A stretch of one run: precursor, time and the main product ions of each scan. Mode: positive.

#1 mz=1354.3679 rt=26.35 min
peaks = [(355.036, 100), (431.083, 79), (429.135, 70), (356.051, 64), (430.067, 58), (357.019, 43), (503.134, 30), (343.052, 28), (505.126, 28), (504.242, 23), (432.075, 21), (340.961, 19), (281.053, 16), (326.961, 16), (358.089, 14), (341.971, 14), (416.965, 11), (282.054, 11), (1337.280, 11), (359.149, 10), (433.107, 9), (325.054, 8), (506.143, 7), (415.471, 6), (283.016, 6), (329.042, 5), (1321.344, 5), (361.040, 4)]

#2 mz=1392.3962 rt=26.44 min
peaks = [(1275.594, 100), (1359.148, 54), (1377.173, 49), (1376.199, 43), (874.577, 41), (489.173, 41), (1069.812, 34), (1177.071, 32), (875.423, 23), (461.195, 22), (1357.969, 22), (1308.895, 19), (1250.051, 15), (1194.065, 11)]

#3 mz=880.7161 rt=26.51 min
peaks = [(535.492, 100), (863.769, 59), (798.750, 18), (609.512, 8), (533.547, 7), (197.034, 7), (845.767, 6), (311.365, 6), (635.621, 5), (595.584, 4), (623.435, 4), (559.537, 4), (571.586, 4), (293.260, 3), (545.638, 3), (625.670, 3), (299.308, 3), (621.600, 3), (613.560, 3), (611.401, 3), (557.527, 2), (822.802, 2), (607.538, 2), (313.274, 2)]

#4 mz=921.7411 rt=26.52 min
peaks = [(904.791, 100), (548.484, 59), (547.498, 46), (650.537, 41), (649.553, 24), (903.836, 16), (678.576, 9), (622.492, 7), (621.528, 7), (339.274, 6), (886.883, 6), (546.495, 6), (311.238, 5), (574.588, 5), (321.299, 5), (677.583, 4), (550.579, 4), (545.446, 4), (573.484, 4), (905.464, 4), (549.514, 3), (340.216, 3), (623.645, 3), (575.594, 3), (624.535, 3), (312.290, 3), (322.296, 2), (600.599, 2)]

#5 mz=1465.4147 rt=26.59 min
peaks = [(864.568, 100), (1449.288, 93), (889.083, 83), (873.373, 77), (1447.148, 62), (832.885, 55), (578.507, 43), (591.721, 42), (847.694, 28)]

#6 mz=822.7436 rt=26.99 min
peaks = [(551.494, 100), (550.491, 85), (522.460, 56), (523.463, 55), (549.482, 52), (577.510, 42), (548.475, 35), (576.506, 31), (521.457, 17), (579.526, 10), (237.222, 9), (547.473, 9), (95.085, 8), (575.501, 8), (578.523, 7), (238.225, 7), (605.541, 5), (109.101, 4), (266.256, 4), (123.117, 4), (604.539, 4), (265.253, 4), (211.206, 3), (121.101, 3), (135.117, 3), (97.101, 3), (219.211, 3), (220.214, 2)]

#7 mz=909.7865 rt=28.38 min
peaks = [(627.588, 100), (625.593, 54), (599.564, 23), (653.616, 19), (628.566, 16), (605.629, 10), (626.647, 10), (603.588, 5), (600.545, 4), (655.626, 3), (606.623, 3), (654.619, 3), (607.591, 2), (577.624, 2), (608.631, 2), (631.658, 2)]

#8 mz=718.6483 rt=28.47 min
peaks = [(369.296, 100), (701.653, 12), (577.537, 3)]

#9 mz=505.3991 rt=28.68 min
peaks = [(445.386, 100), (488.475, 79), (487.490, 77), (447.296, 39), (497.366, 28), (463.126, 22), (446.210, 21), (392.426, 18), (281.188, 18), (489.238, 17), (282.697, 16), (323.197, 14), (460.845, 13), (364.901, 13), (437.035, 12), (313.382, 12), (302.338, 12), (337.332, 12), (449.300, 12), (400.251, 11), (335.374, 11), (473.735, 10), (432.713, 10), (464.126, 10), (493.808, 10), (423.212, 9), (412.918, 9), (465.286, 8)]

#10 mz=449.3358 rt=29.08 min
peaks = [(290.203, 100), (291.087, 92), (141.126, 51), (85.082, 44), (431.354, 42), (309.139, 40), (308.171, 31), (289.266, 28), (367.293, 26), (98.996, 20), (149.098, 18), (432.271, 18), (433.132, 16), (392.107, 15), (407.121, 15), (391.290, 13), (373.354, 12), (86.095, 12), (100.131, 12), (403.050, 12), (403.998, 10), (380.965, 10), (364.436, 10), (329.318, 10), (389.124, 10), (299.285, 9), (275.342, 9), (314.057, 9)]

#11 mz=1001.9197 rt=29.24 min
peaks = [(984.857, 100), (702.542, 89), (719.616, 77), (941.855, 45), (985.959, 42), (714.672, 42), (983.752, 34), (966.794, 31), (591.626, 26), (713.751, 22), (592.655, 21), (677.721, 16), (955.842, 13), (730.385, 11), (691.768, 10), (745.703, 10), (731.316, 10), (721.850, 9), (934.321, 8), (704.626, 8), (673.542, 8), (678.438, 8), (551.657, 8), (748.591, 8), (616.460, 7), (630.565, 7), (747.195, 7), (700.579, 7)]

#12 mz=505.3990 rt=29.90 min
peaks = [(445.346, 100), (422.897, 72), (487.370, 67), (447.266, 65), (446.444, 57), (496.967, 54), (463.172, 46), (437.265, 45), (488.187, 44), (462.320, 32), (369.056, 27), (241.225, 25), (293.065, 24), (340.950, 23), (459.753, 21), (421.063, 20), (371.224, 20), (379.062, 17), (468.156, 17), (309.368, 17), (439.432, 16), (448.509, 16), (225.243, 15), (343.188, 15), (420.130, 14), (303.348, 14), (419.108, 14), (355.141, 13)]

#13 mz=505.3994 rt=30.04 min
peaks = [(487.504, 100), (447.146, 97), (446.450, 82), (463.157, 80), (497.123, 76), (437.153, 75), (445.093, 68), (461.380, 42), (423.095, 42), (421.105, 39), (488.381, 38), (420.027, 37), (459.188, 33), (438.161, 33), (489.442, 27), (478.493, 26), (433.356, 25), (369.114, 24), (343.107, 21), (329.383, 20), (467.939, 18), (385.179, 17), (469.310, 17), (476.470, 15), (355.125, 14), (155.087, 14), (167.940, 14), (252.899, 13)]

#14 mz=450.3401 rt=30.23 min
peaks = [(383.237, 100), (369.201, 55), (432.402, 30), (301.187, 26), (433.373, 21), (391.315, 19), (393.112, 16), (390.175, 15), (392.279, 14), (142.079, 10), (366.080, 8), (368.050, 8), (382.059, 8), (407.445, 7), (324.981, 6), (290.243, 6), (315.073, 4), (364.995, 4), (344.297, 3), (394.338, 3), (434.260, 3), (379.187, 3), (304.288, 3), (207.169, 3), (335.138, 3), (339.132, 3), (370.167, 3), (414.179, 3)]

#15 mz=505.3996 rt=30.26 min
peaks = [(487.339, 100), (437.128, 80), (445.146, 77), (446.690, 53), (447.294, 52), (423.057, 41), (421.073, 40), (386.930, 32), (341.125, 32), (448.222, 31), (463.196, 27), (401.104, 27), (385.256, 24), (357.157, 23), (489.221, 21), (438.147, 19), (424.168, 18), (389.310, 17), (400.047, 16), (329.334, 16), (478.346, 15), (235.070, 15), (121.098, 15), (470.411, 13), (467.950, 12), (367.223, 12), (303.070, 12), (488.493, 11)]

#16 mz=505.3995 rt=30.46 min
peaks = [(437.237, 100), (423.119, 87), (447.088, 84), (355.184, 72), (487.367, 64), (420.094, 50), (463.143, 49), (428.822, 45), (488.449, 44), (329.340, 40), (253.054, 39), (387.305, 33), (447.891, 33), (407.702, 29), (445.361, 27), (497.188, 21), (424.362, 20), (438.159, 20), (303.073, 20), (364.682, 19), (421.220, 18), (357.289, 18), (311.188, 15), (318.997, 15), (241.143, 14), (366.107, 14), (179.169, 14), (478.516, 14)]

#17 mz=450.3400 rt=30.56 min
peaks = [(383.186, 100), (369.171, 44), (301.292, 20), (432.422, 18), (392.405, 14), (390.302, 13), (391.273, 12), (382.013, 10), (292.243, 9), (393.201, 9), (368.143, 8), (405.371, 7), (290.193, 6), (433.421, 6), (365.212, 6), (379.427, 5), (434.336, 4), (315.247, 4), (344.128, 4), (410.207, 4), (408.136, 4), (406.180, 4), (308.126, 3), (143.101, 3), (324.216, 3), (263.135, 3), (378.350, 3), (352.913, 3)]

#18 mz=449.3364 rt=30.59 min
peaks = [(290.264, 100), (141.118, 99), (291.267, 92), (431.387, 76), (142.155, 71), (309.306, 61), (391.143, 57), (381.023, 45), (308.312, 32), (367.178, 30), (289.052, 29), (389.318, 25), (143.098, 22), (343.254, 21), (413.479, 18), (364.316, 16), (432.253, 14), (421.426, 12), (150.097, 12), (433.105, 12), (377.275, 11), (293.109, 11), (329.365, 10), (392.195, 10), (285.055, 9), (408.131, 9), (344.143, 9), (390.229, 8)]

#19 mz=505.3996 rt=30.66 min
peaks = [(437.142, 100), (447.222, 100), (487.486, 63), (421.239, 52), (445.213, 44), (497.072, 38), (423.088, 34), (463.181, 33), (329.202, 20), (230.073, 19), (369.111, 15), (339.296, 15), (385.261, 15), (341.027, 14), (419.867, 11), (448.097, 11), (488.365, 11), (443.268, 11), (352.751, 11), (363.243, 10), (356.172, 10), (460.019, 9), (343.165, 8), (371.271, 8), (422.336, 7), (255.260, 7), (197.175, 7), (373.344, 7)]

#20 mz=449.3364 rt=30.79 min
peaks = [(381.003, 100), (141.068, 76), (290.246, 73), (142.130, 64), (291.217, 56), (391.139, 54), (432.242, 42), (366.992, 36), (431.324, 29), (289.311, 28), (389.178, 24), (308.282, 18), (367.946, 16), (309.198, 16), (382.077, 15), (364.312, 13), (148.999, 13), (179.157, 11), (411.391, 11), (413.194, 10), (285.279, 8), (305.364, 8), (405.020, 8), (403.469, 8), (365.131, 8), (288.279, 7), (313.022, 7), (391.996, 7)]

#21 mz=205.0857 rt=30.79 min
peaks = [(159.998, 100), (146.911, 52), (137.889, 29), (182.101, 26), (109.990, 24), (155.802, 23)]

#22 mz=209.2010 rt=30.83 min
peaks = [(191.052, 100), (139.081, 89), (182.159, 78), (148.995, 73), (167.081, 42), (192.185, 12), (153.177, 9), (152.187, 6), (108.143, 3), (122.077, 2), (136.025, 2), (173.153, 2), (103.122, 2)]

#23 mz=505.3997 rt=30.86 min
peaks = [(447.045, 100), (487.423, 94), (463.244, 86), (445.967, 63), (437.033, 59), (488.311, 54), (496.857, 38), (448.045, 34), (465.343, 30), (448.910, 26), (368.969, 25), (470.428, 25), (421.014, 22), (355.251, 20), (330.263, 19), (445.204, 18), (461.356, 17), (410.344, 17), (230.031, 16), (423.169, 16), (339.157, 15), (405.131, 14), (370.056, 14), (343.288, 14), (302.211, 14), (379.104, 13), (419.832, 13), (423.964, 11)]

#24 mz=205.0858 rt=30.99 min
peaks = [(159.998, 100), (205.089, 64), (145.983, 38), (162.128, 30)]

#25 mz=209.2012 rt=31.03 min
peaks = [(148.986, 100), (191.036, 90), (139.092, 88), (182.176, 65), (167.026, 47), (100.137, 16), (153.137, 11), (192.159, 10), (206.227, 7), (152.185, 6), (150.051, 5), (168.124, 4), (138.160, 4), (122.118, 4), (110.146, 3), (173.172, 3), (68.990, 3), (164.994, 3), (136.126, 2)]

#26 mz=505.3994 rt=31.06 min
peaks = [(447.205, 100), (423.147, 72), (487.393, 71), (488.388, 69), (437.029, 66), (368.904, 45), (448.154, 32), (463.178, 31), (496.946, 27), (408.294, 18), (478.418, 17), (355.017, 17), (421.147, 16), (278.083, 15), (417.449, 15), (367.311, 14), (446.518, 13), (465.082, 13), (327.064, 12), (420.008, 12), (373.404, 12), (383.064, 12), (461.293, 12), (423.962, 12), (339.235, 12), (393.125, 11), (240.937, 11), (438.024, 11)]

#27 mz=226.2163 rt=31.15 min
peaks = [(166.167, 100), (167.156, 62), (140.166, 60), (208.246, 60), (141.113, 34), (168.037, 24), (154.165, 22), (155.121, 20), (159.039, 11), (194.211, 6), (83.087, 5), (125.019, 4), (142.165, 4), (97.132, 4), (128.065, 3), (180.998, 2), (144.891, 2)]

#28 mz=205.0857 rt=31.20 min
peaks = [(159.998, 100), (205.090, 89), (162.127, 52), (145.982, 51), (146.913, 48), (192.922, 25), (184.822, 24), (184.835, 23)]

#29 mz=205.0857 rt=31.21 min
peaks = [(148.953, 100), (146.940, 38), (121.158, 10), (163.200, 4), (159.142, 4), (177.172, 3), (95.131, 3), (135.154, 3)]

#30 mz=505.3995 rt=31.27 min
peaks = [(437.195, 100), (497.004, 89), (487.653, 86), (447.314, 83), (423.333, 71), (463.313, 52), (445.193, 52), (446.661, 45), (448.294, 34), (421.106, 25), (329.326, 24), (488.342, 23), (255.058, 21), (355.053, 21), (438.164, 20), (424.219, 19), (330.242, 17), (429.010, 17), (162.169, 16), (420.140, 15), (415.441, 14), (469.355, 13), (461.553, 12), (362.191, 12), (377.240, 11), (425.296, 11), (371.311, 11), (384.357, 10)]

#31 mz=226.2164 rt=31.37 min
peaks = [(72.077, 100), (166.200, 84), (180.222, 24), (181.222, 10), (184.134, 7), (185.048, 6), (159.057, 5), (128.168, 4), (194.173, 2)]

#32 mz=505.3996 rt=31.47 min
peaks = [(447.310, 100), (487.431, 79), (437.083, 72), (438.045, 55), (463.130, 53), (488.291, 52), (497.215, 40), (329.237, 40), (379.107, 37), (445.296, 37), (423.092, 32), (424.043, 28), (448.077, 21), (354.970, 20), (421.042, 20), (402.381, 16), (419.194, 16), (221.113, 15), (357.177, 14), (403.387, 14), (356.038, 13), (241.075, 12), (230.035, 11), (464.299, 11), (461.386, 10), (470.544, 10), (351.234, 9), (187.067, 9)]

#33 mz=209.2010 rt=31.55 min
peaks = [(190.988, 100), (149.056, 90), (139.062, 82), (182.131, 75), (166.986, 39), (100.139, 9), (153.149, 8), (152.071, 8), (206.129, 5), (189.821, 5), (189.068, 4), (122.089, 3)]

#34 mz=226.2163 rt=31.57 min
peaks = [(166.164, 100), (208.197, 70), (167.186, 57), (141.133, 45), (209.252, 29), (155.072, 22), (155.864, 16), (137.061, 13), (184.208, 11), (181.186, 10), (158.918, 9), (180.170, 8), (200.235, 6), (127.117, 6), (162.134, 6), (142.166, 6), (145.043, 6), (125.113, 5), (123.137, 5), (194.085, 4), (182.131, 4), (149.896, 3), (184.886, 3), (113.153, 3), (107.145, 3), (195.083, 3), (116.094, 2), (159.859, 2)]

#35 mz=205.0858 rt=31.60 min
peaks = [(159.998, 100), (145.982, 92), (146.912, 55), (162.127, 45), (143.069, 28), (109.976, 26), (104.106, 26)]

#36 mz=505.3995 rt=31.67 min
peaks = [(447.044, 100), (444.966, 55), (423.084, 54), (487.479, 53), (437.114, 41), (420.962, 41), (423.936, 29), (438.028, 29), (429.123, 22), (354.902, 20), (420.076, 18), (353.024, 16), (496.893, 15), (165.053, 12), (463.091, 12), (433.192, 11), (497.504, 10), (469.384, 9), (128.901, 8), (304.259, 7), (419.274, 7), (448.009, 7), (379.041, 7), (301.300, 7), (268.979, 7), (438.970, 6), (341.270, 6), (329.236, 6)]

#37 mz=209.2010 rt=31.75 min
peaks = [(149.040, 100), (139.094, 85), (191.090, 79), (182.224, 71), (167.067, 47), (126.136, 4), (153.156, 4), (139.946, 4), (135.035, 3), (152.161, 3)]

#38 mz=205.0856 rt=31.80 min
peaks = [(159.997, 100), (145.982, 41), (146.912, 30), (171.861, 21), (96.925, 20), (164.835, 20), (119.162, 18)]

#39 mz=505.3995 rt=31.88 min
peaks = [(447.140, 100), (487.279, 74), (423.081, 62), (463.095, 52), (420.979, 49), (437.072, 37), (445.251, 34), (438.041, 32), (469.436, 28), (329.241, 27), (488.392, 24), (424.020, 24), (356.096, 19), (497.059, 19), (448.043, 17), (407.128, 17), (354.701, 15), (446.216, 15), (433.494, 15), (467.318, 13), (429.114, 12), (419.477, 12), (332.880, 12), (495.875, 12), (314.275, 12), (405.080, 11), (229.919, 11), (489.074, 10)]

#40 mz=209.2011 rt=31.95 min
peaks = [(148.979, 100), (191.033, 98), (139.079, 88), (166.878, 67), (182.167, 64), (153.093, 16), (100.113, 11), (152.187, 8), (150.071, 5), (182.968, 4), (135.964, 3), (163.182, 3), (124.131, 3), (181.125, 3), (192.083, 3), (133.172, 2), (151.036, 2)]

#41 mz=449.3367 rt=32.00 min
peaks = [(291.168, 100), (380.870, 79), (141.133, 62), (290.152, 52), (142.188, 46), (309.210, 44), (289.213, 40), (431.381, 37), (388.977, 29), (367.174, 28), (298.954, 27), (391.198, 27), (85.066, 23), (432.254, 20), (367.967, 19), (413.310, 17), (364.120, 16), (390.237, 15), (363.089, 12), (331.148, 12), (263.111, 11), (86.096, 11), (143.190, 11), (365.058, 11), (381.996, 11), (386.761, 11), (377.181, 10), (433.060, 10)]

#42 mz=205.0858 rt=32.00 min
peaks = [(159.998, 100), (145.982, 53), (205.089, 43), (162.127, 31), (146.911, 25), (144.160, 18), (138.016, 13)]

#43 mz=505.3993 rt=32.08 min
peaks = [(446.997, 100), (437.157, 47), (355.051, 32), (423.113, 28), (487.453, 26), (497.166, 24), (462.916, 21), (424.105, 14), (368.936, 14), (461.393, 13), (445.385, 12), (263.177, 10), (438.100, 10), (475.270, 9), (448.065, 7), (266.101, 7), (227.017, 6), (211.205, 6), (342.188, 6), (329.340, 6), (305.196, 6), (378.839, 6), (271.150, 5), (444.136, 5), (299.085, 5), (408.266, 5), (416.222, 5), (460.157, 5)]

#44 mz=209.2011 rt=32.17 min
peaks = [(139.132, 100), (182.199, 96), (149.022, 94), (191.011, 91), (167.059, 73), (166.149, 8), (192.169, 6), (152.180, 5), (122.116, 4), (124.149, 4), (206.195, 4), (167.943, 3), (108.970, 3), (127.152, 2)]

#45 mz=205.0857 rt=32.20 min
peaks = [(159.999, 100), (145.982, 59), (146.912, 34), (162.128, 29), (191.986, 17), (98.059, 16), (128.864, 16), (100.888, 15)]

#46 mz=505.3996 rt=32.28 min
peaks = [(447.334, 100), (436.859, 65), (446.685, 51), (463.136, 47), (423.143, 47), (487.465, 42), (437.875, 42), (445.155, 37), (339.223, 32), (254.918, 32), (329.317, 27), (488.366, 26), (368.984, 26), (421.082, 25), (420.122, 23), (462.103, 20), (240.967, 20), (469.139, 19), (355.969, 19), (355.056, 19), (401.927, 16), (341.220, 16), (343.058, 15), (363.133, 15), (496.915, 15), (333.311, 15), (424.022, 15), (283.093, 13)]

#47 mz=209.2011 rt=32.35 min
peaks = [(148.991, 100), (190.984, 96), (139.168, 75), (182.217, 74), (166.988, 57), (150.122, 7), (124.140, 7), (153.141, 6), (166.133, 4), (191.826, 4), (151.174, 4), (206.194, 3), (152.162, 3), (181.228, 2), (99.060, 2), (121.987, 2)]

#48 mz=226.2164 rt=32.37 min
peaks = [(86.107, 100), (166.176, 55), (167.122, 44), (208.183, 36), (140.187, 30), (141.109, 30), (100.122, 26), (155.138, 19), (209.181, 15), (168.139, 14), (158.895, 11), (154.118, 11), (180.141, 11), (184.218, 6), (144.986, 5), (126.166, 5), (169.151, 4), (185.005, 4), (183.223, 3), (192.054, 3), (194.101, 3), (170.106, 3), (179.152, 3), (94.095, 3), (136.061, 3), (91.100, 2), (124.123, 2), (83.106, 2)]

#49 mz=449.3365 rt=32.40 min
peaks = [(380.951, 100), (290.246, 83), (291.242, 72), (431.366, 56), (309.182, 48), (366.983, 43), (308.176, 28), (432.240, 22), (391.179, 20), (298.946, 20), (313.078, 19), (284.870, 18), (363.071, 18), (404.846, 17), (143.135, 16), (389.037, 13), (421.504, 12), (365.052, 11), (310.113, 10), (368.061, 10), (413.130, 10), (392.111, 9), (322.991, 9), (433.067, 9), (332.047, 8), (175.061, 8), (403.671, 7), (256.041, 7)]

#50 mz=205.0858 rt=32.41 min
peaks = [(159.998, 100), (145.983, 44), (205.089, 39), (162.127, 27), (146.913, 22)]

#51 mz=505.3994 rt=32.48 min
peaks = [(447.182, 100), (437.211, 61), (488.310, 37), (422.954, 34), (355.165, 30), (445.274, 26), (487.396, 24), (497.518, 23), (329.351, 23), (341.219, 21), (463.153, 21), (438.157, 18), (446.001, 15), (365.984, 14), (387.293, 13), (255.082, 12), (385.277, 11), (355.999, 11), (369.092, 11), (407.290, 10), (421.083, 10), (423.854, 10), (429.061, 9), (303.094, 9), (469.349, 8), (265.144, 8), (454.759, 7), (361.134, 7)]

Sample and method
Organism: Homo sapiens
Acquired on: LTQ Orbitrap Velos
Treatment: mock infection
Strain: Huh7 cell line
Method: positive ion mode lipidomics, LC-MS/MS
Time: 48 h post infection
Material: cultured cells (lipid extract)
Dataset: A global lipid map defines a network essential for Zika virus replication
